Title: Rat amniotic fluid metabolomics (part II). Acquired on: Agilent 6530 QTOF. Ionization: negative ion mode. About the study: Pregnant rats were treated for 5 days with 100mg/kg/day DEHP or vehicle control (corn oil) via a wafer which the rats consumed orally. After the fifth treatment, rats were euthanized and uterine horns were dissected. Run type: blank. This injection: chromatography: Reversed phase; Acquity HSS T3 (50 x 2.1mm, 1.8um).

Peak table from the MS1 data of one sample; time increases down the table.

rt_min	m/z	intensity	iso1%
22.80	632.337	2.6e3	-
22.81	637.345	9.9e3	-
22.81	513.415	8.9e3	33
22.81	545.259	3.6e3	52
22.81	382.178	2.0e3	-
22.81	544.254	1.5e3	-
22.81	450.166	7.2e3	37
22.81	528.257	5.6e3	-
22.81	620.344	5.5e3	-
22.81	492.114	4.9e3	-
22.81	494.108	4.2e3	-
22.81	564.240	3.5e3	-
22.81	431.193	3.3e3	-
22.81	362.282	3.1e3	-
22.81	664.289	2.8e3	-
22.81	788.414	2.3e3	-
22.81	548.283	1.8e3	-
22.81	802.427	1.8e3	-
22.81	790.407	1.7e3	-
22.81	496.107	1.5e3	-
22.82	483.322	1.0e4	-
22.82	385.191	8.9e3	24
22.82	437.331	8.3e3	32
22.82	475.354	8.1e3	-
22.82	384.162	6.2e3	-
22.82	477.360	4.8e3	38
22.82	488.159	4.3e3	-
22.82	622.360	4.2e3	-
22.82	98.939	4.2e3	-
22.82	441.367	4.1e3	-
22.82	626.308	4.1e3	-
22.82	501.339	3.8e3	36
22.82	490.155	3.4e3	-
22.82	383.105	3.3e3	-
22.82	413.326	3.2e3	-
22.82	849.593	3.2e3	-
22.82	570.201	3.0e3	-
22.82	457.318	2.7e3	-
22.82	714.377	2.7e3	-
22.82	670.429	2.6e3	-
22.82	571.432	2.5e3	-
22.82	283.263	2.1e3	-
22.82	621.454	2.1e3	-
22.82	99.926	2.1e3	-
22.82	664.412	1.9e3	-
22.82	434.135	1.8e3	-
22.82	197.808	1.8e3	-
22.82	759.512	1.7e3	-
22.82	885.558	1.6e3	-
22.82	740.511	1.6e3	-
22.82	579.428	1.5e3	-
22.83	497.388	1.1e4	36
22.83	610.393	1.0e4	-
22.83	479.372	1.0e4	-
22.83	191.860	9.8e3	-
22.83	409.332	9.5e3	31
22.83	805.659	9.2e3	57
22.83	193.857	8.8e3	-
22.83	563.430	8.6e3	42
22.83	397.331	7.8e3	34
22.83	583.464	7.3e3	37
22.83	373.236	7.0e3	-
22.83	610.469	7.0e3	-
22.83	523.427	5.4e3	44
22.83	372.141	5.4e3	27
22.83	823.632	5.2e3	55
22.83	651.532	5.2e3	-
22.83	215.032	5.1e3	-
22.83	482.324	5.0e3	-
22.83	424.148	4.9e3	37
22.83	442.166	4.7e3	-
22.83	472.349	4.6e3	-
22.83	644.410	4.5e3	-
22.83	531.367	4.3e3	-
22.83	645.430	3.8e3	-
22.83	420.070	3.7e3	-
22.83	353.183	3.6e3	-
22.83	381.106	3.6e3	-
22.83	432.136	3.3e3	-
22.83	118.926	3.3e3	-
22.83	195.853	3.2e3	-
22.83	363.212	3.1e3	-
22.83	811.674	3.1e3	-
22.83	371.156	3.1e3	-
22.83	684.438	3.0e3	-
22.83	581.440	2.8e3	-
22.83	874.648	2.7e3	-
22.83	653.399	2.6e3	-
22.83	851.599	2.6e3	64
22.83	443.165	2.5e3	-
22.83	669.430	2.4e3	-
22.83	114.934	2.3e3	-
22.83	405.172	2.3e3	-
22.83	631.456	2.2e3	-
22.83	606.442	2.1e3	-
22.83	417.302	1.8e3	-
22.83	297.153	1.7e3	-
22.83	604.524	1.7e3	-
22.83	879.648	1.7e3	-
22.83	757.501	1.6e3	-
